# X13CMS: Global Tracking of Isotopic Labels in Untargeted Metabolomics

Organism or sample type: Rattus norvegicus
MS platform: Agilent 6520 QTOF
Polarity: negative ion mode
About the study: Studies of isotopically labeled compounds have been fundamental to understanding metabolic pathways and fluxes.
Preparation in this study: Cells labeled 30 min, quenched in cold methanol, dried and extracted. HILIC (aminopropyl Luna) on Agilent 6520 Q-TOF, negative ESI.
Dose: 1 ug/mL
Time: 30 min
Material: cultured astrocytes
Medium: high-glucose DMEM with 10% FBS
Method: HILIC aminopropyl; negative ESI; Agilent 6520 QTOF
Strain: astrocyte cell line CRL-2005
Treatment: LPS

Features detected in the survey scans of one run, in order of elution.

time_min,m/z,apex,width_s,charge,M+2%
2.14,294.099,4.7e3,50,-,-
2.15,113.021,1.2e4,32,-,-
2.15,502.286,1.1e4,17,1,-
2.15,173.956,8.8e3,39,-,-
2.15,193.103,7.8e3,28,-,-
2.15,174.955,7.7e3,39,-,-
2.15,866.544,3.3e3,34,-,-
2.15,333.144,3.0e3,17,-,-
2.15,794.403,2.8e3,29,-,-
2.17,123.047,8.2e3,43,-,-
2.17,114.054,3.5e3,21,-,-
2.17,225.075,3.0e3,8,-,-
2.17,196.994,2.6e3,36,-,-
2.17,192.069,2.5e3,36,-,-
2.17,136.936,2.5e3,30,-,-
2.19,150.002,5.7e3,9,-,-
2.19,299.118,2.7e3,10,-,-
2.19,826.512,2.6e3,8,-,-
2.20,436.278,1.5e4,19,-,-
2.20,439.270,1.2e4,28,1,-
2.20,154.946,1.2e4,39,-,-
2.20,144.990,5.4e3,65,-,-
2.20,291.101,3.9e3,28,-,-
2.20,334.144,3.4e3,26,-,-
2.20,194.061,3.3e3,12,-,-
2.20,200.056,2.9e3,23,-,-
2.20,195.043,2.9e3,32,-,-
2.20,810.392,2.7e3,24,-,-
2.20,136.049,2.7e3,38,-,-
2.22,215.033,5.2e3,52,-,-
2.22,78.035,4.8e3,18,-,-
2.22,181.060,3.8e3,23,-,-
2.22,466.299,2.9e3,23,-,-
2.22,722.492,2.9e3,8,-,-
2.23,339.222,6.1e3,5,-,-
2.23,512.955,6.1e3,22,-,-
2.23,319.223,3.5e3,10,-,-
2.23,848.574,2.9e3,37,-,-
2.25,483.294,7.8e3,28,-,-
2.25,596.333,2.9e3,11,-,-
